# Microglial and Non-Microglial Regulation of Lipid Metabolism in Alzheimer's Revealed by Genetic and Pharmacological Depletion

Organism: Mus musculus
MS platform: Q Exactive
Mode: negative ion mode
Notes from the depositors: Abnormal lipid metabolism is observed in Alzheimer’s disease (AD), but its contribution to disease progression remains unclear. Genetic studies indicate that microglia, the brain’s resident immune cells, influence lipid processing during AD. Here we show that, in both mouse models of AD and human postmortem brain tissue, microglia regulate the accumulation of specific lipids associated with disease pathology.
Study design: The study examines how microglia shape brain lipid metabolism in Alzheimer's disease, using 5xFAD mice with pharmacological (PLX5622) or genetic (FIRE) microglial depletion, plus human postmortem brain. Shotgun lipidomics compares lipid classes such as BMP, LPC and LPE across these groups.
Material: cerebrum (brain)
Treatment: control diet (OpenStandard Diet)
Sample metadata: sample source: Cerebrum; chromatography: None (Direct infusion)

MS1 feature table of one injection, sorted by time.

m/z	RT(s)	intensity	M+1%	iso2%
722.468	52	3.4e4	-	-
650.941	52	3.4e4	-	-
795.548	52	3.3e4	-	-
758.386	52	3.2e4	-	-
874.605	52	3.2e4	-	-
683.499	52	3.2e4	-	-
900.923	52	3.1e4	-	-
768.528	52	3.1e4	-	-
710.444	52	3.0e4	-	-
843.592	52	3.0e4	-	-
716.521	52	3.0e4	-	-
813.581	52	3.0e4	-	-
787.394	52	2.9e4	-	-
796.483	52	2.8e4	-	-
721.479	52	2.8e4	-	-
678.471	52	2.8e4	-	-
976.421	52	2.8e4	-	-
746.468	52	2.7e4	-	-
860.541	52	2.7e4	-	-
718.401	52	2.7e4	-	-
859.427	52	2.7e4	142	-
573.328	52	2.7e4	-	-
666.442	52	2.7e4	-	-
574.955	52	2.7e4	-	-
765.524	52	2.7e4	-	-
835.570	52	2.7e4	-	-
771.475	52	2.6e4	82	-
880.608	52	2.6e4	-	-
776.556	52	2.6e4	-	-
974.552	52	2.6e4	-	-
821.854	52	2.6e4	-	-
842.503	52	2.5e4	-	-
600.944	52	2.5e4	-	-
861.231	52	2.5e4	-	-
983.917	52	2.5e4	-	-
997.825	52	2.3e4	-	-
657.484	52	2.3e4	-	-
893.931	52	2.2e4	-	-
557.309	52	2.1e4	-	-
602.426	52	2.0e4	-	-
677.565	53	6.9e3	-	-
877.625	53	2.1e4	-	-
559.471	54	3.8e4	-	-
691.526	54	1.1e4	-	-
850.568	54	1.6e4	-	-
797.514	54	1.2e4	-	-
582.516	55	1.7e4	-	-
877.587	55	1.3e4	-	-
749.531	56	2.9e4	-	-
605.317	56	2.6e4	-	-
841.565	56	2.3e4	-	-
758.468	56	2.3e4	-	-
634.323	56	2.2e4	-	-
918.489	56	1.8e4	-	-
643.553	56	1.7e4	-	-
768.544	56	1.7e4	-	-
796.445	56	1.5e4	-	-
711.475	57	3.8e4	-	-
782.534	57	2.8e4	-	-
943.802	57	2.1e4	-	-
601.950	57	1.5e4	-	-
835.563	57	3.7e4	-	-
744.552	57	1.8e4	-	-
721.281	57	1.8e4	-	-
711.365	57	1.7e4	-	-
976.782	59	2.8e4	-	-
850.569	59	2.1e4	-	-
799.537	59	2.0e4	-	-
781.531	59	3.2e4	-	-
783.435	59	1.7e4	-	-
802.406	59	1.6e4	-	-
864.611	59	1.5e4	-	-
789.476	59	1.3e4	-	-
850.927	60	2.3e4	-	-
563.118	60	1.6e4	-	-
771.475	60	2.3e4	-	-
551.954	60	1.6e4	-	-
772.396	61	4.3e4	-	-
578.273	61	3.1e4	-	-
690.386	61	2.9e4	-	-
730.545	61	2.7e4	-	-
634.324	61	2.4e4	-	-
861.231	61	1.7e4	-	-
571.289	61	1.6e4	-	-
681.471	61	1.5e4	-	-
584.474	61	1.4e4	-	-
892.615	61	6.4e4	-	-
724.498	61	5.8e4	-	-
801.403	61	4.5e4	-	-
600.510	61	4.4e4	-	-
854.494	61	4.3e4	-	-
678.462	61	4.0e4	-	-
834.567	61	3.9e4	53	-
710.468	61	3.6e4	-	-
587.502	61	3.4e4	-	-
982.839	61	2.7e4	-	-
618.329	61	2.7e4	-	-
796.985	61	2.4e4	-	-
804.574	61	2.4e4	-	-
754.572	61	2.1e4	-	-
560.474	61	2.0e4	-	-
872.635	61	1.9e4	-	-
710.372	61	1.8e4	-	-
998.828	61	1.7e4	-	-
797.514	61	1.6e4	-	-
665.438	62	6.3e4	-	-
828.458	62	5.9e4	32	-
565.518	62	4.7e4	-	-
567.533	62	4.7e4	-	-
678.402	62	3.9e4	-	-
876.621	62	3.9e4	-	-
759.477	62	3.4e4	-	-
892.643	62	3.2e4	-	-
892.530	62	3.2e4	-	-
913.528	62	3.1e4	-	-
818.531	62	2.9e4	-	-
572.429	62	2.9e4	-	-
675.484	62	2.8e4	-	-
814.594	62	2.4e4	-	-
604.324	62	2.4e4	-	-
776.556	62	2.2e4	-	-
865.570	62	2.1e4	-	-
722.510	62	1.8e4	-	-
751.503	62	7.6e4	46	-
821.543	62	6.2e4	-	-
723.476	62	6.2e4	-	-
774.496	62	4.7e4	-	-
834.485	62	4.7e4	-	-
583.471	62	3.9e4	-	-
728.556	62	3.8e4	-	-
859.471	62	3.8e4	-	-
711.977	62	3.6e4	109	-
700.525	62	3.5e4	-	-
823.529	62	3.5e4	-	-
740.510	62	2.9e4	-	-
837.580	62	2.9e4	-	-
716.521	62	2.9e4	-	-
721.962	62	2.8e4	-	-
781.517	62	2.7e4	-	-
729.542	62	2.6e4	-	-
739.169	62	2.4e4	-	-
847.529	62	2.4e4	-	-
746.468	62	2.4e4	-	-
679.358	62	2.4e4	-	-
908.638	62	2.3e4	-	-
733.413	62	2.3e4	-	-
584.416	62	2.2e4	-	-
988.841	62	2.1e4	-	-
883.924	62	1.9e4	-	-
785.992	62	1.8e4	-	-
721.479	62	1.6e4	-	-
732.434	62	1.6e4	-	-
791.936	64	3.5e4	-	-
938.830	64	3.2e4	-	-
700.536	64	2.4e4	-	-
639.461	64	2.3e4	-	-
770.950	64	2.2e4	-	-
746.970	64	2.0e4	-	-
871.532	64	2.0e4	-	-
721.281	64	1.8e4	-	-
783.499	64	1.8e4	-	-
850.520	64	1.7e4	-	-
762.494	64	2.6e4	-	-
740.008	65	4.1e4	-	-
734.940	65	1.8e4	-	-
666.441	65	1.6e4	-	-
927.935	65	1.5e4	-	-
708.935	65	4.1e4	-	-
774.998	65	2.3e4	-	-
842.427	65	1.7e4	-	-
559.455	65	1.6e4	-	-
914.581	65	1.5e4	-	-
892.426	65	1.4e4	-	-
814.559	69	7.9e4	-	-
840.562	69	7.8e4	-	-
739.505	69	7.3e4	58	-
830.532	69	6.8e4	-	-
713.492	69	6.4e4	79	-
732.479	69	5.7e4	-	-
678.463	69	4.6e4	-	-
759.476	69	4.2e4	-	-
785.489	69	4.1e4	-	-
678.402	69	3.7e4	65	-
747.495	69	3.4e4	-	-
659.449	69	3.3e4	-	-
596.469	69	3.2e4	-	-
752.006	69	3.2e4	-	-
598.359	69	2.9e4	-	-
708.944	69	2.9e4	-	-
795.515	69	2.9e4	-	-
728.511	69	2.8e4	-	-
807.931	69	2.8e4	-	-
845.608	69	2.5e4	-	-
954.839	69	2.4e4	-	-
696.466	69	2.3e4	-	-
771.475	69	2.3e4	-	-
672.879	69	2.2e4	-	-
578.912	69	2.2e4	-	-
765.524	69	2.2e4	-	-
722.511	69	2.1e4	-	-
842.503	69	2.1e4	-	-
922.919	69	2.1e4	-	-
810.437	69	2.1e4	-	-
719.398	69	2.0e4	-	-
746.468	69	1.9e4	-	-
720.398	69	1.8e4	-	-
666.442	69	1.8e4	-	-
786.563	70	7.4e4	61	-
769.500	70	7.0e4	-	-
725.993	70	6.1e4	120	-
719.467	70	4.2e4	-	-
710.970	70	3.0e4	119	-
795.441	70	3.0e4	-	-
722.970	70	2.5e4	-	-
974.551	70	2.3e4	-	-
907.531	70	2.3e4	-	-
721.461	70	2.3e4	-	-
768.529	70	2.2e4	-	-
880.605	70	2.2e4	-	-
821.854	70	2.2e4	-	-
683.499	70	2.1e4	-	-
575.466	70	1.2e4	-	-
573.328	71	1.5e4	-	-
598.335	71	1.3e4	-	-
563.118	72	1.7e4	-	-
968.941	72	1.4e4	-	-
623.526	72	1.1e4	-	-
880.509	73	2.3e4	-	-
679.358	73	2.0e4	-	-
877.625	73	1.9e4	-	-
744.552	73	1.6e4	-	-
634.324	73	1.5e4	-	-
876.585	73	3.1e4	-	-
847.529	73	2.1e4	-	-
703.516	73	1.7e4	-	-
586.322	73	1.5e4	-	-
812.539	75	4.9e4	-	-
943.802	75	1.7e4	-	-
764.521	77	3.8e4	-	-
712.986	77	3.1e4	-	-
818.532	77	2.7e4	-	-
758.495	77	2.5e4	-	-
719.397	77	2.4e4	-	-
974.552	77	2.0e4	-	-
795.900	77	2.7e4	-	-
726.541	78	4.8e4	-	-
807.499	78	4.2e4	-	-
807.547	78	4.0e4	-	-
622.956	78	3.7e4	-	-
678.463	78	3.5e4	-	-
677.908	78	3.0e4	-	-
917.486	78	2.6e4	-	-
787.395	78	2.5e4	-	-
768.954	78	2.3e4	-	-
943.538	78	5.6e4	-	-
763.508	78	4.8e4	-	-
721.500	78	4.8e4	-	-
598.358	79	4.3e4	-	-
703.403	79	4.3e4	-	-
801.403	79	4.2e4	-	-
613.952	79	4.2e4	-	-
945.387	79	4.1e4	-	-
782.432	79	3.5e4	-	-
635.448	79	3.4e4	-	-
983.810	79	3.3e4	-	-
901.426	79	3.2e4	-	-
727.444	79	3.1e4	-	-
855.499	79	2.9e4	-	-
758.387	79	2.8e4	-	-
707.938	81	4.2e4	-	-
660.948	81	3.9e4	-	-
575.466	81	3.8e4	-	-
810.898	81	3.7e4	-	-
587.503	81	3.5e4	-	-
821.937	81	2.1e4	-	-
567.534	81	6.7e4	-	-
777.902	81	4.9e4	-	-
744.900	81	3.0e4	-	-
679.407	81	2.9e4	-	-
618.329	81	2.6e4	-	-
876.621	82	4.0e4	-	-
751.436	82	3.7e4	-	-
834.931	82	3.0e4	-	-
627.912	82	2.9e4	-	-
678.402	82	2.7e4	-	-
643.947	82	4.3e4	-	-
594.916	82	3.8e4	-	-
845.897	82	2.7e4	-	-
773.531	85	7.7e4	-	-
828.458	85	7.7e4	-	-
663.422	85	7.5e4	-	-
711.902	85	7.4e4	-	-
958.422	85	7.3e4	-	-
860.938	85	7.1e4	-	-
800.542	85	7.0e4	-	-
830.532	85	7.0e4	-	-
928.890	85	7.0e4	-	-
940.922	85	6.9e4	-	-
574.956	85	6.9e4	-	-
968.942	85	6.8e4	-	-
844.891	85	6.8e4	-	-
783.930	85	6.8e4	-	-
936.935	85	6.7e4	-	-
966.916	85	6.5e4	-	-
960.888	85	6.5e4	-	-
723.476	85	6.4e4	-	-
725.440	85	6.3e4	-	-
663.949	85	6.3e4	-	-
983.917	85	6.3e4	-	-
840.932	85	6.3e4	-	-
745.904	85	6.2e4	-	-
795.901	85	6.1e4	-	-
686.856	85	6.1e4	-	-
788.941	85	5.9e4	-	-
721.500	85	5.9e4	-	-
954.925	85	5.7e4	-	-
851.430	85	5.6e4	-	-
576.456	85	5.6e4	-	-
668.444	85	5.6e4	-	-
862.394	85	5.5e4	-	-
585.451	85	5.5e4	-	-
866.923	85	5.3e4	-	-
908.426	85	5.3e4	-	-
718.441	85	5.3e4	-	-
583.471	85	5.2e4	-	-
836.942	85	5.1e4	-	-
566.968	85	5.0e4	-	-
877.895	85	4.9e4	-	-
678.463	85	4.9e4	-	-
672.879	85	4.9e4	-	-
618.447	85	4.9e4	-	-
916.920	85	4.8e4	-	-
581.513	85	4.8e4	-	-
995.383	85	4.8e4	-	-
683.936	85	4.5e4	-	-
569.243	85	4.5e4	-	-
962.387	85	4.5e4	-	-
563.956	85	4.5e4	-	-
854.495	85	4.3e4	-	-
703.403	85	4.3e4	-	-
588.954	85	4.3e4	-	-
927.891	85	4.3e4	-	-
768.437	85	4.3e4	-	-
993.883	85	4.3e4	-	-
910.891	85	4.2e4	-	-
772.396	85	4.1e4	-	-
801.403	85	4.0e4	-	-
606.888	85	3.8e4	-	-
746.943	85	3.8e4	-	-
822.926	85	3.7e4	-	-
818.434	85	3.6e4	-	-
934.940	85	3.6e4	-	-
854.933	85	3.5e4	-	-
834.431	85	3.4e4	-	-
829.399	85	3.4e4	-	-
640.946	86	7.9e4	-	-
828.897	86	7.9e4	-	-
735.978	86	7.6e4	-	-
809.551	86	7.3e4	-	-
741.382	86	7.3e4	-	-
886.604	86	7.3e4	60	-
977.882	86	7.2e4	73	-
867.929	86	7.2e4	-	-
894.888	86	6.7e4	50	-
798.536	86	6.5e4	-	-
784.936	86	6.4e4	-	-
643.382	86	6.2e4	-	-
694.908	86	6.1e4	-	-
972.832	86	5.8e4	-	-
733.934	86	5.8e4	-	-
559.471	86	5.7e4	-	-
665.438	86	5.6e4	-	-
836.576	86	5.4e4	-	-
922.918	86	5.2e4	-	-
630.956	86	5.2e4	-	-
917.925	86	5.1e4	-	-
772.526	86	4.9e4	-	-
852.573	86	4.9e4	-	-
555.440	86	4.8e4	-	-
727.906	86	4.7e4	-	-
860.894	86	4.7e4	-	-
868.949	86	4.7e4	-	-
713.492	86	4.6e4	-	-
858.429	86	4.5e4	-	-
970.937	86	4.5e4	-	-
912.390	86	4.4e4	-	-
906.925	86	4.2e4	-	-
806.931	86	4.1e4	-	-
917.486	86	3.9e4	-	-
632.960	86	3.8e4	-	-
613.269	86	3.8e4	-	-
801.433	86	3.6e4	-	-
974.785	86	6.0e4	-	-
587.502	86	5.2e4	-	-
821.543	86	4.9e4	-	-
794.545	86	4.9e4	-	-
713.946	86	4.4e4	-	-
575.466	86	4.1e4	-	-
709.368	86	4.1e4	-	-
892.531	86	4.0e4	-	-
